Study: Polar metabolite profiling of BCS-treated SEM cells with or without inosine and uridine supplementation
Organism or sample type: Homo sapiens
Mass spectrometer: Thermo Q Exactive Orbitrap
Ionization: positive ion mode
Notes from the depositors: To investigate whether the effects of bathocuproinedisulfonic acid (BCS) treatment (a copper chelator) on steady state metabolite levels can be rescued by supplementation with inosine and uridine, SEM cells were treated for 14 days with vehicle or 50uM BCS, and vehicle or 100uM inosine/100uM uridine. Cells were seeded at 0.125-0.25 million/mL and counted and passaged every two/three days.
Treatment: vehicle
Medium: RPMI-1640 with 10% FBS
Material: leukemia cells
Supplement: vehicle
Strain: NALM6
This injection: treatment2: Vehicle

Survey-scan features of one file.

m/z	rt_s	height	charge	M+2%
827.922	717	3.3e5	2	-
828.590	717	2.1e5	-	-
423.017	717	1.2e5	-	-
463.071	717	1.0e5	-	-
438.220	717	6.5e4	-	-
443.304	717	6.1e4	-	-
189.160	718	7.8e5	-	-
828.089	718	4.6e5	-	-
243.965	718	3.6e5	-	-
176.139	718	3.3e5	-	-
480.098	718	2.3e5	1	-
321.045	718	1.7e5	-	-
993.907	718	1.6e5	-	-
828.757	718	1.2e5	-	-
485.053	718	1.2e5	-	-
284.991	718	9.3e4	-	-
365.105	718	5.8e4	-	-
417.065	718	5.6e4	-	-
994.308	718	5.1e4	-	-
218.988	718	5.1e4	-	-
424.101	719	6.0e5	-	-
302.243	719	1.7e5	-	-
286.248	719	1.1e5	-	-
343.027	719	8.0e4	-	-
214.032	719	6.5e4	-	-
831.751	719	6.5e4	-	-
240.142	719	5.4e4	-	-
502.243	719	5.2e4	-	-
206.055	721	1.5e5	-	-
185.129	721	1.3e5	-	-
327.032	721	6.5e4	-	-
464.940	721	5.5e4	-	-
256.227	721	5.2e4	-	-
367.050	722	1.2e5	-	-
993.105	722	7.8e4	-	-
190.163	722	6.9e4	-	-
142.939	723	1.5e5	-	-
230.027	723	7.7e4	-	-
993.305	724	1.6e5	-	-
709.933	725	7.6e5	-	-
435.076	725	8.5e4	-	-
365.082	725	5.6e4	-	-
310.310	725	5.5e4	-	-
710.219	727	5.6e5	-	-
709.647	727	2.5e5	-	-
503.064	727	1.3e5	-	-
334.076	727	1.0e5	-	-
385.061	727	6.1e4	-	-
710.363	728	4.3e5	-	-
453.087	728	8.7e4	-	-
286.055	728	6.9e4	-	-
262.887	728	5.2e4	-	-
271.226	728	5.1e4	-	-
621.192	729	2.6e5	-	-
340.027	729	1.7e5	-	-
475.069	729	9.5e4	-	-
406.145	729	7.7e4	-	-
710.076	730	7.6e5	-	-
710.649	730	1.1e5	-	-
473.032	730	1.1e5	-	-
340.348	730	5.1e4	-	-
709.790	731	5.5e5	-	-
445.098	731	1.6e5	-	-
409.058	731	1.1e5	-	-
536.006	731	6.3e4	-	-
446.094	732	6.2e5	1	-
621.317	732	3.9e5	-	-
451.050	732	1.5e5	-	-
432.043	732	5.3e4	-	-
411.057	734	8.2e4	-	-
498.109	734	7.6e4	-	-
463.121	734	7.4e4	-	-
377.011	735	8.6e4	-	-
234.061	735	5.6e4	-	-
621.442	736	3.9e5	-	-
243.158	736	2.2e5	2	-
164.085	736	2.1e5	-	-
933.723	736	1.0e5	-	-
116.071	737	8.8e5	-	-
339.055	737	3.0e5	1	-
115.087	738	2.1e5	-	-
386.092	738	6.9e4	-	-
106.086	738	5.6e4	-	-
241.154	738	5.4e4	-	-
70.065	738	5.2e4	-	-
621.818	740	1.2e5	-	-
470.114	740	6.8e4	-	-
406.097	741	5.1e4	-	-
598.067	742	5.2e4	-	-
405.009	743	5.7e4	-	-
401.011	744	8.9e4	-	-
586.993	746	4.0e5	1	18
351.055	746	1.2e5	-	-
380.082	746	9.6e4	-	-
345.044	746	7.3e4	-	-
442.085	746	6.5e4	-	-
367.093	746	5.9e4	-	-
545.965	747	7.2e5	1	-
363.055	747	2.6e5	-	-
988.528	747	2.1e5	-	-
385.037	747	1.6e5	-	-
368.082	747	1.5e5	-	-
567.947	747	1.1e5	-	-
563.977	748	1.9e5	1	-
152.057	748	1.6e5	-	-
562.993	748	1.4e5	-	-
377.119	748	8.0e4	-	-
643.934	748	6.1e4	-	-
444.031	748	5.3e4	-	-
347.071	752	3.9e5	1	-
988.705	752	1.6e5	-	-
933.835	752	1.6e5	-	-
988.881	752	1.1e5	-	-
373.037	753	9.8e4	-	-
989.000	753	9.0e4	-	-
189.135	753	5.1e4	-	-
988.588	754	1.6e5	-	-
988.824	754	8.8e4	-	-
161.128	757	6.4e5	-	-
144.102	757	2.5e5	-	-
138.105	757	5.2e4	-	-
455.080	759	1.3e5	-	-
988.354	759	1.2e5	-	-
933.611	759	7.0e4	-	-
988.411	761	8.1e4	-	-
993.907	761	8.0e4	-	-
490.971	761	6.0e4	-	-
162.132	761	5.4e4	-	-
232.093	761	5.1e4	-	-
371.021	762	7.4e5	1	-
331.029	762	2.8e5	1	-
621.066	762	1.8e5	-	-
988.647	762	1.7e5	-	-
386.995	763	1.6e5	-	-
393.003	763	1.1e5	-	-
710.649	765	1.0e5	-	-
348.056	765	7.6e4	-	-
988.764	766	2.2e5	-	-
933.780	766	7.3e4	-	-
621.693	767	2.5e5	-	-
988.470	767	1.2e5	-	-
118.090	767	5.5e4	-	-
712.076	768	7.3e4	-	-
164.920	769	1.0e5	-	-
934.001	769	7.2e4	-	-
586.105	769	5.6e4	-	-
621.568	771	3.0e5	-	-
216.632	771	7.6e4	-	-
234.982	774	1.1e5	-	-
338.071	774	7.6e4	-	-
172.982	774	6.4e4	-	-
343.027	774	5.7e4	-	-
118.079	775	5.2e5	-	-
127.061	775	5.4e4	-	-
164.091	778	7.9e4	-	-
377.011	778	7.1e4	-	-
158.081	779	5.5e4	-	-
339.055	781	2.7e5	-	-
714.809	783	1.5e5	-	-
369.053	783	8.8e4	-	-
168.066	783	5.4e4	-	-
361.036	784	7.2e5	-	-
779.517	784	1.2e5	-	-
322.232	784	9.5e4	-	-
344.227	784	8.7e4	-	-
407.054	784	7.0e4	-	-
214.099	784	6.4e4	-	-
118.065	784	5.1e4	-	-
993.102	784	5.0e4	-	-
347.072	785	6.8e5	1	-
425.139	785	3.1e5	1	-
322.061	785	2.3e5	-	-
344.041	785	2.2e5	-	-
492.182	785	1.3e5	-	-
138.019	785	1.3e5	-	-
222.039	785	9.6e4	-	-
322.102	785	8.3e4	-	-
299.087	785	7.2e4	-	-
411.124	785	5.9e4	-	-
206.055	785	5.7e4	-	-
189.196	785	5.4e4	-	-
212.055	786	5.5e5	1	-
366.040	786	4.8e5	1	-
73.902	786	4.7e5	-	-
441.134	786	2.7e5	1	-
687.109	786	2.4e5	1	-
660.172	786	2.4e5	1	-
464.007	786	2.1e5	-	-
339.103	786	1.4e5	-	-
73.901	786	1.3e5	-	-
785.076	786	1.3e5	-	-
449.337	786	1.0e5	-	-
993.906	786	9.8e4	-	-
87.008	786	9.5e4	-	-
710.792	786	6.4e4	-	-
867.035	786	5.5e4	-	-
194.045	787	6.9e5	1	-
258.060	787	5.6e5	1	-
681.100	787	3.0e5	1	-
362.029	787	2.2e5	-	-
